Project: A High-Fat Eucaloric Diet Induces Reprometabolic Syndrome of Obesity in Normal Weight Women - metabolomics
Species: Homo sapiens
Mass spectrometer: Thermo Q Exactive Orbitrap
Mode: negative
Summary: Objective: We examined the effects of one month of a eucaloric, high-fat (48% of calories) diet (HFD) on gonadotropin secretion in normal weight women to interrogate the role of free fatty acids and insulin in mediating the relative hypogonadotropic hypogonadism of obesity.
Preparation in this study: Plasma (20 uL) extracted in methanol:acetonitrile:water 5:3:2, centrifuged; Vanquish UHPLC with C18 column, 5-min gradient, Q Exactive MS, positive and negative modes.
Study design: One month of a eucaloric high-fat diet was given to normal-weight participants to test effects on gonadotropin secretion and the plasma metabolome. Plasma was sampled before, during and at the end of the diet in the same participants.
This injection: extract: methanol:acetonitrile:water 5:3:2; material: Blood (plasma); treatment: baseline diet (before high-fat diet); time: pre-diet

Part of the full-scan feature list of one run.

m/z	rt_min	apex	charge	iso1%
480.310	2.17	7.0e4	-	-
297.207	2.17	6.4e4	-	-
368.163	2.17	8.4e4	-	-
463.329	2.17	7.0e4	-	-
148.087	2.17	5.3e4	-	-
327.218	2.18	6.0e4	-	-
490.149	2.18	2.4e5	-	-
816.577	2.18	1.9e5	-	-
431.177	2.18	1.6e5	-	-
818.592	2.18	1.4e5	-	-
407.283	2.18	1.3e5	-	-
717.528	2.18	1.1e5	-	-
723.518	2.18	1.0e5	-	-
225.149	2.18	1.0e5	-	-
792.580	2.18	9.7e4	-	-
588.331	2.18	7.7e4	-	-
595.495	2.18	7.7e4	-	-
119.034	2.19	3.5e5	-	-
129.975	2.19	6.8e4	-	-
160.087	2.20	8.0e4	-	-
190.062	2.20	7.1e4	-	-
315.075	2.20	4.1e5	-	-
91.021	2.20	3.3e5	-	-
739.513	2.20	2.2e5	1	29
297.047	2.20	1.9e5	-	-
253.181	2.20	1.6e5	-	-
359.084	2.20	1.5e5	-	-
411.385	2.20	8.3e4	-	-
614.360	2.20	5.0e4	-	-
804.577	2.21	1.9e5	-	-
491.144	2.21	1.3e5	-	-
545.264	2.21	1.2e5	-	-
521.388	2.21	1.1e5	-	-
257.212	2.21	1.0e5	-	-
215.010	2.21	8.3e4	-	-
406.308	2.21	7.6e4	-	-
509.262	2.21	6.5e4	-	-
507.369	2.21	6.2e4	-	-
602.347	2.21	5.8e4	-	-
445.194	2.21	5.3e4	-	-
241.181	2.21	2.7e5	-	-
367.214	2.21	2.3e5	-	-
531.249	2.21	1.5e5	-	-
381.196	2.21	5.5e4	-	-
257.176	2.22	3.5e5	-	-
315.254	2.22	1.1e5	-	-
413.166	2.23	1.8e5	-	-
427.182	2.23	9.0e4	-	-
752.552	2.23	7.2e4	-	-
112.050	2.23	2.3e5	-	-
453.322	2.23	1.2e5	-	-
226.073	2.23	1.1e5	-	-
467.252	2.23	9.9e4	-	-
299.223	2.23	9.3e4	-	-
437.292	2.23	7.1e4	-	-
481.354	2.23	6.1e4	-	-
94.028	2.24	1.0e5	-	-
501.435	2.24	1.2e5	-	-
239.126	2.24	1.1e5	-	-
392.292	2.24	1.1e5	-	-
477.344	2.24	9.5e4	-	-
168.077	2.24	7.7e4	-	-
169.061	2.24	6.6e4	-	-
177.041	2.24	6.3e4	-	-
738.509	2.26	3.9e5	-	-
237.150	2.26	2.6e5	-	-
295.228	2.26	2.3e5	-	-
188.082	2.26	1.0e5	-	-
126.066	2.26	9.2e4	-	-
263.105	2.26	8.9e4	-	-
244.084	2.26	7.0e4	-	-
100.998	2.27	3.6e5	-	-
115.014	2.27	1.8e5	-	-
255.197	2.27	1.8e5	-	-
307.194	2.27	1.6e5	-	-
790.534	2.27	1.1e5	-	-
343.268	2.27	9.2e4	-	-
267.197	2.27	7.6e4	-	-
375.319	2.27	6.5e4	-	-
405.305	2.27	2.5e5	-	-
449.295	2.27	1.8e5	-	-
221.154	2.27	9.2e4	-	-
126.030	2.27	8.5e4	-	-
306.201	2.28	3.1e5	-	-
343.171	2.28	7.2e4	-	-
744.548	2.28	7.0e4	-	-
467.233	2.29	3.1e5	-	-
521.259	2.29	2.0e5	-	-
431.318	2.29	2.0e5	-	-
341.174	2.29	2.0e5	-	-
353.209	2.29	1.8e5	-	-
527.254	2.29	1.8e5	-	-
611.405	2.29	1.4e5	-	-
363.255	2.29	1.1e5	-	-
367.225	2.29	8.6e4	-	-
688.582	2.29	8.4e4	-	-
507.369	2.29	7.6e4	-	-
389.331	2.29	7.2e4	-	-
85.028	2.29	6.1e4	-	-
473.385	2.30	1.2e5	-	-
233.155	2.31	3.2e5	-	-
429.301	2.31	9.0e4	-	-
313.239	2.31	2.6e5	-	-
367.262	2.31	6.5e4	-	-
166.040	2.32	2.6e5	-	-
149.008	2.32	1.4e5	-	-
332.138	2.32	9.4e4	-	-
549.290	2.32	7.5e4	-	-
141.066	2.33	9.9e4	-	-
135.038	2.33	9.6e4	-	-
228.125	2.33	9.3e4	-	-
282.148	2.33	8.0e4	-	-
143.070	2.33	6.1e4	-	-
179.093	2.33	1.5e5	-	-
176.082	2.34	2.5e5	-	-
535.274	2.34	1.3e5	-	-
404.292	2.34	1.2e5	-	-
389.258	2.34	1.0e5	-	-
283.228	2.34	1.0e5	-	-
276.101	2.34	9.8e4	-	-
421.300	2.34	9.5e4	-	-
409.262	2.34	9.3e4	-	-
657.336	2.34	8.3e4	-	-
701.595	2.34	8.7e4	-	-
671.351	2.36	8.3e4	-	-
250.145	2.37	2.9e5	-	-
468.235	2.37	9.0e4	-	-
221.104	2.37	8.0e4	-	-
122.071	2.37	3.6e5	-	-
192.077	2.37	2.1e5	-	-
163.098	2.37	2.0e5	-	-
257.212	2.37	1.8e5	-	-
172.087	2.37	9.5e4	-	-
206.104	2.37	8.6e4	-	-
206.068	2.37	8.2e4	-	-
123.038	2.37	8.0e4	-	-
126.030	2.37	7.7e4	-	-
234.100	2.37	6.9e4	-	-
178.061	2.38	3.4e5	-	-
93.044	2.38	2.9e5	-	-
110.071	2.38	2.6e5	-	-
145.059	2.38	1.8e5	-	-
162.086	2.38	1.6e5	-	-
148.087	2.38	1.6e5	-	-
94.028	2.38	1.4e5	-	-
126.066	2.38	1.1e5	-	-
217.109	2.38	9.9e4	-	-
253.096	2.38	7.7e4	-	-
159.938	2.39	7.1e4	-	-
111.055	2.39	2.4e5	-	-
219.088	2.39	1.8e5	-	-
137.071	2.39	1.6e5	-	-
137.054	2.39	1.4e5	-	-
211.098	2.39	9.8e4	-	-
162.030	2.39	7.5e4	-	-
149.071	2.39	7.4e4	-	-
309.122	2.39	6.5e4	-	-
201.078	2.40	3.8e5	-	-
254.116	2.40	3.8e5	-	-
175.098	2.40	3.7e5	-	-
202.109	2.40	3.5e5	-	-
241.121	2.40	3.4e5	-	-
187.098	2.40	3.3e5	-	-
160.070	2.40	3.2e5	-	-
166.061	2.40	2.5e5	-	-
229.121	2.40	2.3e5	-	-
305.127	2.40	2.1e5	-	-
307.143	2.40	1.8e5	-	-
174.086	2.40	1.8e5	-	-
319.143	2.40	1.5e5	-	-
240.089	2.40	1.4e5	-	-
284.127	2.40	1.4e5	-	-
256.132	2.40	1.3e5	-	-
217.120	2.40	1.3e5	-	-
255.136	2.40	1.2e5	-	-
175.081	2.40	1.2e5	-	-
244.120	2.40	1.1e5	-	-
273.111	2.40	1.1e5	-	-
231.089	2.40	1.1e5	-	-
205.109	2.40	1.1e5	-	-
235.074	2.40	9.2e4	-	-
186.067	2.40	9.1e4	-	-
282.147	2.40	7.8e4	-	-
271.132	2.40	7.5e4	-	-
470.286	2.40	1.9e5	-	-
249.186	2.41	1.8e5	-	-
594.376	2.41	8.3e4	-	-
607.444	2.41	2.5e5	1	42
529.466	2.41	2.2e5	1	47
203.093	2.42	3.5e5	-	-
172.070	2.42	3.3e5	-	-
269.116	2.42	1.8e5	-	-
238.110	2.42	1.7e5	-	-
275.202	2.42	1.6e5	-	-
232.120	2.42	1.1e5	-	-
209.083	2.42	1.1e5	-	-
326.188	2.42	9.2e4	-	-
308.127	2.42	8.3e4	-	-
139.069	2.42	8.3e4	-	-
468.235	2.42	8.2e4	-	-
